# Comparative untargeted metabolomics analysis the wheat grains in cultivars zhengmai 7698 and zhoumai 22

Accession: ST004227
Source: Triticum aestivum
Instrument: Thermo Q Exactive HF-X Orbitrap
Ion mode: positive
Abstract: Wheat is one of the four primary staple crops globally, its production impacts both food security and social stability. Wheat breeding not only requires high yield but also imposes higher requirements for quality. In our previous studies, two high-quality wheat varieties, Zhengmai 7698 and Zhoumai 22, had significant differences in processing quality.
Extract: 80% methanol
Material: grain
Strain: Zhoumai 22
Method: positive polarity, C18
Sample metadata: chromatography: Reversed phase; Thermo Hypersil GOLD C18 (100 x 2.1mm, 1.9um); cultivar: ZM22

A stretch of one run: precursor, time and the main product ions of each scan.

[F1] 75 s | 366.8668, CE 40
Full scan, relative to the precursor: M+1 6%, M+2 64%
top (> 70 %) | 208.9725
high (30–70 %) | 212.8517
mid (10–30 %) | 112.8959 196.8778
low (≤ 10 %) | 114.8932 214.8503 282.9051

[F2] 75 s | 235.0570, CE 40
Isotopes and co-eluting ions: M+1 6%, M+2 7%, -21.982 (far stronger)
top (> 70 %) | 149.0112
high (30–70 %) | 235.0569
mid (10–30 %) | 86.0970 162.0429 176.0585 177.0663 192.0897
low (≤ 10 %) | 72.0815 133.0161

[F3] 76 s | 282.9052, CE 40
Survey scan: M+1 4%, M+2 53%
top (> 70 %) | 208.9725
mid (10–30 %) | 112.8960
low (≤ 10 %) | 247.9127

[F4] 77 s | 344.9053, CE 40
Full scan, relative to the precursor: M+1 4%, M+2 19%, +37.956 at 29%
top (> 70 %) | 212.8516
low (≤ 10 %) | 208.9725

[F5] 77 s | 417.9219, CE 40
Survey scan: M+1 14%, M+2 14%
top (> 70 %) | 247.9125
high (30–70 %) | 208.9727 212.8517
mid (10–30 %) | 76.0399 214.7572 417.9211
low (≤ 10 %) | 109.0286 163.0605 181.0712

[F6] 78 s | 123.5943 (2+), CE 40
top (> 70 %) | 78.0632
high (30–70 %) | 117.1025 183.1498 216.0761 216.0972 229.1543
mid (10–30 %) | 67.0549 95.0495 216.1181 219.6956

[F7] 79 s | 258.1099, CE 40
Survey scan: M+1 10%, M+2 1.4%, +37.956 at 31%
top (> 70 %) | 104.1071
high (30–70 %) | 258.1100
mid (10–30 %) | 86.0969 124.9999 184.0734
low (≤ 10 %) | 60.0815

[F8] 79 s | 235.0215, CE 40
top (> 70 %) | 118.0862

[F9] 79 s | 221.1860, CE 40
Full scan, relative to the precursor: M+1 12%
top (> 70 %) | 104.1071

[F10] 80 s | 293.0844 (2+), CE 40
top (> 70 %) | 293.0823
mid (10–30 %) | 118.0864 194.0428
low (≤ 10 %) | 119.0901 175.1190 176.0324 176.1230 202.5487 216.1594 249.1218

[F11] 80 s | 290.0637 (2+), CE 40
top (> 70 %) | 70.0658 130.0500 273.1076
high (30–70 %) | 84.0447 97.0287 116.0708 208.0604 215.8064 225.0868 290.0606

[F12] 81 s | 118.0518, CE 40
top (> 70 %) | 58.0658 59.0737

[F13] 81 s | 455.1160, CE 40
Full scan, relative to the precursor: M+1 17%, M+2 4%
top (> 70 %) | 455.1157
low (≤ 10 %) | 112.8959 214.8478 214.8718 300.9689

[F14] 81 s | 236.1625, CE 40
top (> 70 %) | 118.0863 119.0898

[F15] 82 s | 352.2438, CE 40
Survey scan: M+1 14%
top (> 70 %) | 118.0864
mid (10–30 %) | 235.1654
low (≤ 10 %) | 214.1893 272.0658

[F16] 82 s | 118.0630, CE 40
top (> 70 %) | 58.0659 59.0737
low (≤ 10 %) | 57.0192

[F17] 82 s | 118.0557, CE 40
top (> 70 %) | 58.0658 59.0737

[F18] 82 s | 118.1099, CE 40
top (> 70 %) | 58.0658 59.0737
low (≤ 10 %) | 97.9359

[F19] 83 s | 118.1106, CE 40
top (> 70 %) | 58.0658 59.0737
low (≤ 10 %) | 60.0766

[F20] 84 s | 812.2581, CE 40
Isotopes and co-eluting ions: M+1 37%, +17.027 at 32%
top (> 70 %) | 76.0220 308.0910
high (30–70 %) | 162.0217 179.0485 280.9944 300.9335 300.9845 773.6438
mid (10–30 %) | 84.0450 568.6760

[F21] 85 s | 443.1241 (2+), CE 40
top (> 70 %) | 272.0653
high (30–70 %) | 182.0337 191.0390 362.0968
mid (10–30 %) | 85.0289 200.0443 261.0286 272.5670 281.0707 443.1223

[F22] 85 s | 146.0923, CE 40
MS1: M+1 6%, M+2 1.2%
top (> 70 %) | 61.2737 62.3754 101.8062 111.1014 142.0572

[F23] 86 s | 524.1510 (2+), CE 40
top (> 70 %) | 443.1230
high (30–70 %) | 182.0336 191.0389 272.0651 353.0914 362.0968 524.1496
mid (10–30 %) | 85.0289 200.0443 443.6248

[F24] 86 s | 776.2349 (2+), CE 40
top (> 70 %) | 217.1018 272.0647 443.1202 524.1487
high (30–70 %) | 182.0338 191.0399 300.9677 443.6221 524.6508
mid (10–30 %) | 217.1277

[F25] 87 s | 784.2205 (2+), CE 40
top (> 70 %) | 145.0494 163.0600 217.7148 325.1134
high (30–70 %) | 127.0393 184.0737
mid (10–30 %) | 118.0863 276.9996 289.0919 300.9710

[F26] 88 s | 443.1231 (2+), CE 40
top (> 70 %) | 272.0648
high (30–70 %) | 191.0388 362.0965
mid (10–30 %) | 182.0334 200.0441 261.0281 272.5667 281.0706 443.1226
low (≤ 10 %) | 170.9964

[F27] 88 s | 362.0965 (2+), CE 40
top (> 70 %) | 281.0705
high (30–70 %) | 85.0289 191.0389 200.0442 272.0653
mid (10–30 %) | 127.0391 158.9966 182.0335 281.5723 362.0968

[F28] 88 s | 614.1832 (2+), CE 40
top (> 70 %) | 272.0650 362.0971 443.1230
high (30–70 %) | 85.0289 127.0394 182.0340 191.0390 200.0435 216.5858 443.6246

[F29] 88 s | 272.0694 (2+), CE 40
top (> 70 %) | 191.0386
high (30–70 %) | 110.0712 182.0334 200.0439
mid (10–30 %) | 73.0289 85.0288 97.0287 98.9756 158.9965 263.0598

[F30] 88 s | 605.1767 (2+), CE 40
top (> 70 %) | 353.0914
high (30–70 %) | 272.0651
mid (10–30 %) | 182.0335 191.0387 263.0598 353.5933
low (≤ 10 %) | 127.0389 170.9965 200.0439 219.0179
